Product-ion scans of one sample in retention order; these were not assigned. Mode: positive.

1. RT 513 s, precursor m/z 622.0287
393.984  120
407.235  127
414.852  113
420.859  120
428.841  300
434.146  107
443.434  113
470.801  146
473.310  113
540.012  216
544.353  120
562.441  110
619.437  146
622.030  999

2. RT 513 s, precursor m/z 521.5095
191.029  353
271.179  400
395.342  435
398.876  353
420.796  541
431.779  435
452.321  364
456.135  376
467.037  423
468.255  364
482.869  564
495.818  506
498.497  400
507.491  999

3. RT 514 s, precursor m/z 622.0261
229.089  239
254.928  97
376.030  91
392.757  106
487.366  115
530.464  100
540.006  277
550.983  118
552.395  109
558.013  174
564.536  115
576.606  94
619.435  495
622.029  999

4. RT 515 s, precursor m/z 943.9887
203.174  88
221.801  117
442.230  96
534.256  105
600.288  105
609.264  105
611.739  88
632.716  109
707.086  184
756.010  109
764.740  155
858.915  109
919.977  105
943.995  999

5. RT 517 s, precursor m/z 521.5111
168.978  426
176.087  529
266.088  455
336.119  455
396.844  426
403.374  529
408.808  500
423.981  455
451.489  426
454.812  559
486.320  485
490.305  455
498.431  514
507.498  999

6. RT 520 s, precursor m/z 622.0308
183.105  92
351.962  95
428.832  111
436.792  107
452.015  111
466.111  104
511.806  107
519.576  104
522.765  101
539.974  107
556.188  95
583.771  145
609.999  107
622.034  999

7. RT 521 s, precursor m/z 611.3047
123.035  47
342.853  47
394.991  52
444.190  49
451.728  47
460.379  50
488.868  50
533.937  50
536.131  55
556.251  72
567.266  52
609.302  57
609.411  87
611.311  999

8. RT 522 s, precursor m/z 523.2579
331.889  31
378.935  47
390.816  28
390.859  39
416.836  28
442.851  36
473.110  30
498.498  66
500.182  37
507.497  131
509.817  45
520.300  37
521.350  99
523.257  999

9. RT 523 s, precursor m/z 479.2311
318.844  54
320.896  59
323.393  72
388.070  55
413.460  44
414.495  42
425.813  47
432.858  57
433.871  52
449.292  72
450.440  49
451.835  51
477.319  149
479.227  999

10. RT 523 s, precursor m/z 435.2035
157.005  38
194.105  52
212.862  42
248.036  45
252.958  50
297.682  45
298.038  45
301.094  35
368.868  50
388.226  56
390.350  35
432.408  41
433.293  183
435.202  999

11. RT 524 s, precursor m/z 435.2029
80.934  41
145.069  37
271.083  46
299.901  37
313.272  40
321.861  39
341.876  43
362.909  54
380.870  40
399.052  41
400.361  43
415.803  37
433.296  57
435.201  999

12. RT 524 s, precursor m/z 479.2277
124.013  62
139.991  90
284.899  97
294.349  92
347.900  64
373.027  83
409.491  69
415.831  67
425.831  87
434.167  94
435.800  71
456.437  64
477.341  198
479.231  999

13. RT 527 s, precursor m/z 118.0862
95.031  121
118.085  999

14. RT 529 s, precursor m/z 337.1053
90.978  84
109.098  65
134.996  99
192.151  129
258.075  84
278.886  76
293.982  65
295.278  72
305.088  65
315.116  87
316.892  80
329.925  68
330.924  68
337.105  999

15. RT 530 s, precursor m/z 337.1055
174.904  112
235.862  79
248.901  79
260.918  62
266.959  82
268.917  76
271.936  135
275.899  69
290.900  118
299.192  82
307.175  112
320.882  95
335.255  76
337.101  999

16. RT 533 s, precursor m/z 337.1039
211.977  175
235.082  105
241.915  150
243.168  185
255.067  95
290.914  170
292.897  120
303.052  190
306.137  105
312.873  180
317.182  115
317.219  225
328.892  145
337.103  999

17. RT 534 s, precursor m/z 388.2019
97.019  140
128.059  140
135.918  144
158.078  135
241.215  999
249.081  170
275.953  157
285.094  170
297.094  301
299.910  161
334.853  179
335.189  144
341.112  140
350.867  218

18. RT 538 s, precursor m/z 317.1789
149.059  500
175.986  232
185.042  131
187.080  131
187.154  131
232.933  172
241.115  137
263.902  172
274.882  143
279.128  161
284.205  155
304.999  166
314.195  166
317.180  999

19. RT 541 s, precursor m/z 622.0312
157.106  91
232.937  91
248.924  94
261.858  116
266.913  85
301.346  91
365.187  91
378.217  102
450.315  94
455.145  88
455.657  105
540.032  91
619.433  119
622.028  999

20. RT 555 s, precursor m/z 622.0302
196.963  138
259.002  127
350.227  131
378.242  131
450.801  138
455.983  134
461.224  134
474.197  181
475.209  131
547.237  158
576.451  127
577.269  419
593.284  181
622.029  999

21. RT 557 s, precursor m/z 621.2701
245.936  100
419.172  101
446.212  75
474.207  67
475.215  100
519.241  141
521.228  77
521.264  62
522.229  98
532.456  67
536.322  69
547.240  70
549.245  105
621.271  999

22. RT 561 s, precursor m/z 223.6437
74.963  74
95.087  79
99.123  125
131.000  196
139.990  71
149.015  400
161.966  91
167.022  358
190.132  74
194.125  434
200.955  79
203.133  554
208.928  91
212.134  999

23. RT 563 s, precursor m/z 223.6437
83.089  216
85.101  216
131.003  224
136.077  231
158.970  209
161.868  373
170.123  418
179.128  999
188.134  418
190.133  805
191.940  224
199.144  500
200.002  253
212.135  410

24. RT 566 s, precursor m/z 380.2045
145.102  94
171.029  80
250.103  83
263.095  171
281.106  138
299.112  245
313.152  239
318.880  83
323.890  80
335.251  80
335.945  80
352.358  80
355.242  80
380.201  999

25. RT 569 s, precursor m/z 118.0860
112.952  77
118.086  999

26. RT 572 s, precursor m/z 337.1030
97.102  180
121.103  71
139.005  99
145.098  109
155.043  104
197.047  123
227.091  147
257.844  104
276.894  114
282.911  118
300.900  156
311.882  118
335.119  62
337.101  999

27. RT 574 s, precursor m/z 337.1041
171.041  146
174.985  137
189.000  80
207.031  97
207.065  83
215.037  87
225.040  107
226.046  90
228.070  103
270.913  90
285.103  83
330.392  113
331.216  87
337.106  999

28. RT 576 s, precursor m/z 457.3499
104.955  54
190.997  52
259.102  65
325.703  72
328.764  56
337.253  56
366.997  54
396.356  82
405.802  56
420.105  54
437.140  97
455.216  65
455.354  130
457.350  999

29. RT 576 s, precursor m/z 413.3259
135.124  57
184.901  45
234.863  45
259.249  105
276.141  50
337.210  80
355.201  50
360.203  68
369.385  75
388.892  58
389.351  50
404.834  52
411.329  55
413.324  999

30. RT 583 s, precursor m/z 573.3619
129.055  135
169.101  146
187.095  718
240.116  143
241.037  128
241.215  999
242.220  128
349.060  128
364.282  128
373.187  158
373.213  128
527.878  120
536.709  128
541.030  124

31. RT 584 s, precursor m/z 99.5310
78.999  404
79.018  333
88.010  476
88.028  333
89.008  428
97.009  844
97.030  999

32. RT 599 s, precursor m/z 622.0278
119.083  110
247.930  192
315.091  133
331.064  149
364.224  102
440.851  118
452.327  114
457.983  118
466.314  110
489.786  118
513.811  106
540.010  121
563.226  133
622.030  999

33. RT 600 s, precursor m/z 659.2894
199.145  81
253.222  79
262.861  67
337.826  65
364.132  76
445.036  72
584.256  65
623.896  67
639.331  65
653.007  81
655.385  88
656.392  120
657.299  72
659.284  999

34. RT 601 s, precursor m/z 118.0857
76.932  99
118.086  999

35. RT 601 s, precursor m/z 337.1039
159.022  113
173.063  89
185.013  150
241.218  110
245.140  123
261.070  89
267.167  113
270.888  132
282.135  104
313.865  98
332.830  107
335.115  123
335.183  322
337.105  999

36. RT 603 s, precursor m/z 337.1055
95.128  164
187.103  151
203.028  138
206.032  138
241.218  400
243.057  146
261.066  366
296.191  202
317.208  190
331.215  469
332.214  263
335.179  999
335.221  512
337.105  655

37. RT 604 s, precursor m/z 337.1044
109.125  129
203.024  131
221.035  105
275.257  190
295.192  114
303.237  158
308.913  155
313.661  146
314.206  143
326.191  114
331.209  240
335.183  473
335.224  321
337.104  999

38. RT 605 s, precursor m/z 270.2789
144.998  33
151.149  30
163.072  47
200.952  57
206.901  33
213.146  40
217.048  44
226.086  56
227.261  31
234.161  104
240.910  50
254.824  44
262.919  36
270.282  999

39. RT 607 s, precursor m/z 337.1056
123.117  104
174.097  76
174.136  101
185.003  87
246.909  90
256.857  97
269.856  108
296.096  128
300.088  101
308.889  66
308.914  97
331.209  295
335.179  73
337.105  999

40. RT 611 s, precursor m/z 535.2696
90.977  34
218.979  37
244.064  33
305.208  36
371.103  37
405.209  45
433.201  63
434.250  50
435.262  80
447.223  141
452.029  37
507.275  86
520.533  34
535.271  999

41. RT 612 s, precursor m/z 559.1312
193.197  67
225.062  87
227.132  63
246.997  50
285.012  50
314.822  50
370.798  59
442.489  50
466.852  65
480.934  50
481.697  59
492.661  55
557.162  52
559.132  999

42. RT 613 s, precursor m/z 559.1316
223.066  32
225.037  35
225.065  41
277.164  31
301.056  50
357.068  34
373.080  43
373.115  72
399.117  32
411.782  39
456.026  31
456.380  39
516.702  31
559.132  999

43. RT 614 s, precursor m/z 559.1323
223.065  61
251.126  53
287.021  65
299.062  47
372.098  63
373.112  69
382.034  47
430.291  61
459.335  59
497.193  49
514.527  51
515.208  94
520.907  55
559.131  999

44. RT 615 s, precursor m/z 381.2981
98.976  57
149.008  99
245.166  144
278.062  66
313.141  91
322.368  66
329.144  62
348.089  106
359.242  60
364.277  102
375.185  62
379.285  206
379.779  80
381.298  999

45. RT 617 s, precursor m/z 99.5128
88.002  339
96.012  642
96.531  481
97.008  874
99.511  999

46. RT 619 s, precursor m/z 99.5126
81.071  158
88.026  244
97.011  999
98.008  237

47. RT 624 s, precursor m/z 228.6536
95.087  458
130.994  500
147.044  396
149.012  687
158.981  500
163.981  541
175.038  812
176.039  749
185.060  520
186.958  916
187.036  520
189.106  749
217.148  520
226.143  999

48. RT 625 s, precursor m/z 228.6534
112.996  447
131.003  313
141.157  313
148.079  552
167.014  388
173.057  343
175.035  611
187.037  701
189.057  298
190.001  388
205.987  507
217.143  999
221.913  358
226.148  462

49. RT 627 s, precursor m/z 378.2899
93.024  52
112.027  50
131.003  58
149.013  53
223.051  67
245.157  132
267.269  164
341.236  166
341.305  112
342.303  54
345.228  48
359.246  246
359.322  81
378.288  999

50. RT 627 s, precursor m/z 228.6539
90.974  385
149.014  674
155.085  313
159.033  313
163.962  325
165.932  313
167.020  373
173.062  373
175.038  710
185.060  301
187.038  301
206.931  337
217.144  385
226.151  999

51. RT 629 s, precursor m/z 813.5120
135.113  26
227.167  30
259.083  28
482.368  27
498.711  30
519.288  58
520.295  68
535.295  48
536.290  25
601.213  34
651.450  24
775.523  30
809.513  26
813.509  999

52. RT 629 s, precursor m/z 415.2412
123.084  92
189.008  70
217.028  77
239.942  75
252.929  82
317.182  127
335.185  155
340.815  125
351.192  112
374.166  72
380.178  75
389.213  77
406.237  999
406.736  112

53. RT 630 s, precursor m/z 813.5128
242.222  31
261.236  37
274.187  43
334.241  35
451.156  31
519.292  87
520.190  39
520.298  38
521.286  33
535.285  80
536.289  55
606.352  31
612.463  40
813.508  999

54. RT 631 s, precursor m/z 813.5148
187.094  70
301.224  44
335.253  46
336.264  41
397.856  39
416.788  60
519.290  70
535.286  82
536.295  39
539.547  37
613.476  48
727.021  38
797.602  37
813.515  999

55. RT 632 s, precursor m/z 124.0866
115.966  36
124.087  999

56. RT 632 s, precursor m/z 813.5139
183.066  118
241.215  219
261.231  138
339.973  118
364.148  122
519.297  146
535.285  126
552.507  187
577.155  122
714.334  110
752.747  110
769.204  110
811.515  126
813.506  999

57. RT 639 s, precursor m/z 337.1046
81.065  53
95.082  65
134.091  62
181.011  58
227.094  53
238.227  53
243.073  67
255.259  60
270.858  93
293.859  67
308.907  60
333.860  96
335.198  58
337.106  999

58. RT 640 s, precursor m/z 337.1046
83.084  97
132.962  106
249.217  97
253.215  110
270.849  87
278.791  115
292.831  92
301.295  97
311.879  110
317.687  120
320.917  193
332.390  87
335.164  110
337.103  999

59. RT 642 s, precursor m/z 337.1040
81.068  98
115.965  94
174.118  90
206.946  94
222.887  147
230.114  106
280.260  139
292.190  175
299.171  106
300.079  106
308.184  106
313.852  102
319.269  110
337.104  999

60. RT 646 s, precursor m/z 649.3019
123.113  95
342.130  105
420.219  95
431.234  120
447.226  95
475.271  101
487.211  117
521.437  98
524.822  92
575.271  149
589.166  92
621.274  92
621.306  133
649.298  999

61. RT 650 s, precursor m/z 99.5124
97.011  442
99.511  999

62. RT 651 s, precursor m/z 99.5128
79.018  161
88.004  142
97.011  999
98.006  66

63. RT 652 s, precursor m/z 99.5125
80.562  297
97.009  412
97.508  203
98.009  203
99.513  999

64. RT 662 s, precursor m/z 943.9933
237.869  125
277.196  116
349.234  107
366.946  120
399.224  116
601.492  152
739.352  147
780.949  125
805.999  107
855.458  120
860.637  120
875.614  103
919.924  116
943.991  999

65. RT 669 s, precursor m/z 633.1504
225.039  38
249.143  43
286.005  47
301.059  79
357.072  39
357.725  41
358.069  38
359.028  39
372.104  44
373.100  123
377.305  43
467.208  39
630.279  65
633.147  999

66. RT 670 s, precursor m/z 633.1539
226.042  30
283.036  32
299.057  36
337.105  48
337.269  30
357.018  30
372.100  32
373.101  35
387.784  30
447.116  37
507.267  32
569.133  33
630.261  99
633.151  999

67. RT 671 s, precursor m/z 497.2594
91.041  333
174.987  416
176.979  230
195.031  279
225.042  338
226.038  245
279.093  333
332.153  446
335.154  999
335.263  348
336.154  255
337.151  436
417.232  255
497.257  318

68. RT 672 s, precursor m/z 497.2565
174.990  260
198.013  191
205.052  184
225.046  404
227.058  198
245.046  252
332.156  859
333.154  343
335.150  999
335.253  256
336.150  299
337.146  429
367.149  206
387.261  188

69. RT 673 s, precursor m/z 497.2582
145.050  273
147.116  216
174.988  187
189.007  212
199.000  266
209.048  222
225.037  330
279.098  352
332.155  425
335.153  999
335.256  352
336.156  409
337.141  355
461.288  197

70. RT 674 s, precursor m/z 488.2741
81.034  61
137.130  64
145.054  69
161.134  57
243.227  85
279.043  73
317.179  214
318.179  59
335.185  285
336.191  68
349.156  157
375.155  61
469.813  73
488.273  999

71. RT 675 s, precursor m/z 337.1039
149.129  88
159.119  113
171.879  98
178.898  69
186.877  98
196.889  98
210.920  83
238.123  93
276.203  118
306.869  83
307.872  88
329.886  122
335.252  465
337.108  999

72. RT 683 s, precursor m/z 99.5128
79.998  68
88.006  295
88.071  105
97.009  999
98.007  258

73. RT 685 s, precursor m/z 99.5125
82.064  451
88.004  999
96.010  207
97.009  670
98.005  451

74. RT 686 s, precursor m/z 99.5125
88.005  471
96.861  74
97.009  999
97.128  139
98.008  135

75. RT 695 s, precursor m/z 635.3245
433.201  39
434.257  33
447.217  47
459.219  34
460.224  78
461.233  100
519.243  41
533.254  49
535.273  30
561.287  217
562.291  71
563.303  68
607.286  29
635.323  999

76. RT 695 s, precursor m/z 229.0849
114.943  74
119.972  98
121.966  74
132.058  102
158.085  81
159.039  67
163.963  319
175.035  81
181.973  88
182.889  70
184.871  88
186.995  84
214.060  91
229.083  999

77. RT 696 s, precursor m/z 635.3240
433.243  21
447.216  46
459.223  17
460.223  37
461.233  45
462.235  22
519.244  20
533.252  38
535.269  22
561.284  102
562.288  37
563.302  39
607.292  22
635.323  999

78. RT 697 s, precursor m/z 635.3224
447.220  42
448.226  28
460.225  54
461.235  59
462.241  34
533.251  35
535.268  33
535.297  29
561.284  134
562.296  64
563.300  40
564.306  39
607.297  30
635.322  999

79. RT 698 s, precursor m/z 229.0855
119.970  92
134.960  108
147.041  100
147.950  108
162.012  88
163.967  234
168.091  77
185.067  111
186.098  108
186.980  138
187.039  181
207.977  85
213.050  100
229.082  999

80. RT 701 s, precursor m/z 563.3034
402.753  25
405.202  34
419.151  29
421.941  32
433.206  58
434.250  39
447.218  157
448.211  30
461.225  36
506.221  25
519.238  33
534.255  54
535.286  64
563.301  999

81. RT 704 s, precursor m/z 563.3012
150.142  103
200.122  93
201.007  97
406.198  83
434.249  80
435.238  100
438.767  87
446.862  90
464.012  93
489.267  100
494.499  110
540.279  87
560.519  117
563.305  999

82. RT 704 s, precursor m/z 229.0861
114.088  114
131.972  91
152.051  95
163.942  100
163.968  209
175.039  132
177.957  118
183.092  145
185.057  100
186.967  95
208.070  104
213.046  95
215.067  109
229.082  999

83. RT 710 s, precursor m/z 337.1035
118.874  71
135.984  105
171.871  134
216.985  46
244.867  84
246.875  96
252.845  96
254.867  67
257.832  105
273.912  71
290.892  79
304.208  79
315.878  71
337.101  999

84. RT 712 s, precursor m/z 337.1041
113.133  110
115.965  128
162.903  205
191.037  119
252.836  91
255.898  96
272.869  114
275.849  132
287.353  114
296.333  132
303.303  132
305.153  91
318.086  119
337.104  999

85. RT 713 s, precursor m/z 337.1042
162.910  68
163.901  92
200.956  104
219.178  116
225.038  48
229.034  100
247.162  84
288.876  68
290.888  108
293.923  100
297.801  64
310.818  112
329.888  76
337.104  999

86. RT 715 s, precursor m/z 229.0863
78.978  159
91.978  86
119.974  123
147.037  95
150.046  100
158.075  104
165.115  95
169.067  91
175.041  114
176.034  104
184.886  209
187.039  182
204.995  82
229.088  999

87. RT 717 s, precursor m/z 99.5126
74.941  446
88.006  574
89.002  330
97.010  999
97.026  266
98.008  648

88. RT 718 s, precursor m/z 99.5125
74.934  76
76.932  67
83.089  173
88.004  582
97.012  999
98.008  207

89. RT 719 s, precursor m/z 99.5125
78.998  137
88.007  451
88.024  171
89.005  160
97.009  999
98.008  325

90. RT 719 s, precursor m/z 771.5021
107.963  41
162.111  39
179.004  37
243.090  37
257.155  39
277.216  36
298.690  39
364.830  34
400.694  46
491.267  64
521.289  41
597.724  38
699.609  37
771.503  999

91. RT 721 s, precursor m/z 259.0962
90.975  79
161.134  82
170.076  79
201.053  220
205.020  89
205.051  161
216.121  103
229.049  264
230.052  89
235.901  192
236.893  76
252.918  89
253.938  86
259.093  999

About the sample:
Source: Citrus sinensis
Acquired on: maXis 4G
Preparation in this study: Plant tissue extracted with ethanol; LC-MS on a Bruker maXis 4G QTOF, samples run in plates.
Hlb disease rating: 3.5
Strain: Parson Brown
Health: Sick
Genotype: rootstock: Sour Orange
Material: Leaf
Data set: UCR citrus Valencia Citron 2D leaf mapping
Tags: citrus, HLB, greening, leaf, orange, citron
